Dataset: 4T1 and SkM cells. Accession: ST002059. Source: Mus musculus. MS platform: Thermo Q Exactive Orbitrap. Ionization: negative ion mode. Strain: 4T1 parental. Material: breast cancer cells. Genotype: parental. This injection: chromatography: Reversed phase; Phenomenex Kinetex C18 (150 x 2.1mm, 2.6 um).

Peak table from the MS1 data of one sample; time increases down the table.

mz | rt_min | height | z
237.116 | 1.78 | 1.8e4 | -
319.195 | 1.78 | 1.4e4 | -
311.079 | 1.78 | 1.2e4 | -
113.059 | 1.78 | 1.0e4 | -
250.116 | 1.78 | 8.7e3 | -
150.001 | 1.78 | 8.6e3 | -
108.044 | 1.78 | 8.4e3 | -
139.075 | 1.78 | 8.0e3 | -
88.039 | 1.78 | 6.4e3 | -
409.989 | 1.78 | 6.3e3 | -
417.177 | 1.79 | 3.3e4 | -
185.081 | 1.79 | 2.1e4 | -
123.044 | 1.79 | 7.5e3 | -
261.153 | 1.80 | 1.6e4 | -
136.039 | 1.80 | 1.3e4 | -
273.171 | 1.80 | 1.1e4 | -
132.867 | 1.80 | 1.0e4 | -
140.034 | 1.80 | 8.1e3 | -
301.041 | 1.80 | 9.4e4 | -
353.031 | 1.80 | 9.1e4 | 1
339.090 | 1.80 | 8.9e4 | -
144.922 | 1.80 | 8.3e4 | -
411.127 | 1.80 | 7.3e4 | -
302.073 | 1.80 | 7.3e4 | -
387.166 | 1.80 | 7.2e4 | -
307.065 | 1.80 | 6.8e4 | -
365.122 | 1.80 | 6.8e4 | -
114.933 | 1.80 | 6.3e4 | -
340.140 | 1.80 | 5.6e4 | -
82.953 | 1.80 | 5.6e4 | -
394.975 | 1.80 | 5.3e4 | -
105.018 | 1.80 | 4.6e4 | -
135.970 | 1.80 | 4.5e4 | -
425.144 | 1.80 | 4.4e4 | -
125.899 | 1.80 | 3.5e4 | -
321.081 | 1.80 | 3.3e4 | -
367.086 | 1.80 | 3.2e4 | -
379.138 | 1.80 | 2.9e4 | -
281.088 | 1.80 | 2.6e4 | -
380.051 | 1.80 | 2.3e4 | -
101.932 | 1.80 | 1.9e4 | -
127.896 | 1.80 | 1.5e4 | -
130.058 | 1.80 | 1.3e4 | -
207.051 | 1.80 | 1.2e4 | -
133.991 | 1.80 | 1.1e4 | -
162.055 | 1.80 | 1.1e4 | -
377.021 | 1.81 | 9.3e4 | 1
118.926 | 1.81 | 8.6e4 | -
377.076 | 1.81 | 7.7e4 | -
143.070 | 1.81 | 5.7e4 | -
128.958 | 1.81 | 5.4e4 | -
367.031 | 1.81 | 4.8e4 | -
71.012 | 1.81 | 4.0e4 | -
373.150 | 1.81 | 3.5e4 | -
142.974 | 1.81 | 3.1e4 | -
194.988 | 1.81 | 3.1e4 | -
346.050 | 1.81 | 2.9e4 | -
397.060 | 1.81 | 2.7e4 | -
327.164 | 1.81 | 2.5e4 | -
313.115 | 1.81 | 2.1e4 | -
337.055 | 1.81 | 1.8e4 | -
126.055 | 1.81 | 1.8e4 | -
423.027 | 1.81 | 1.8e4 | -
503.108 | 1.81 | 1.8e4 | -
360.067 | 1.81 | 1.7e4 | -
349.106 | 1.81 | 1.6e4 | -
223.046 | 1.81 | 1.5e4 | -
99.924 | 1.81 | 1.4e4 | -
259.155 | 1.81 | 1.4e4 | -
203.050 | 1.81 | 1.3e4 | -
125.060 | 1.81 | 1.0e4 | -
144.066 | 1.81 | 1.0e4 | -
92.973 | 1.81 | 9.6e3 | -
180.972 | 1.81 | 3.3e4 | -
329.110 | 1.81 | 3.3e4 | -
215.010 | 1.81 | 3.0e4 | -
222.066 | 1.81 | 2.8e4 | -
545.206 | 1.81 | 2.4e4 | -
255.160 | 1.81 | 2.0e4 | -
169.159 | 1.81 | 2.0e4 | -
327.093 | 1.81 | 1.2e4 | -
155.082 | 1.82 | 2.4e4 | -
84.950 | 1.82 | 1.5e4 | -
293.179 | 1.83 | 5.3e4 | -
76.968 | 1.83 | 3.9e4 | -
91.029 | 1.83 | 2.3e4 | -
302.099 | 1.83 | 1.9e4 | -
187.097 | 1.83 | 1.3e4 | -
289.077 | 1.83 | 1.2e4 | -
114.989 | 1.83 | 1.0e4 | -
149.936 | 1.83 | 9.5e3 | -
276.054 | 1.83 | 5.7e4 | -
297.065 | 1.83 | 3.8e4 | -
295.138 | 1.83 | 3.1e4 | -
152.967 | 1.83 | 2.3e4 | -
278.051 | 1.83 | 2.3e4 | -
225.149 | 1.83 | 2.2e4 | -
279.048 | 1.83 | 1.9e4 | -
211.134 | 1.83 | 1.7e4 | -
267.160 | 1.83 | 1.7e4 | -
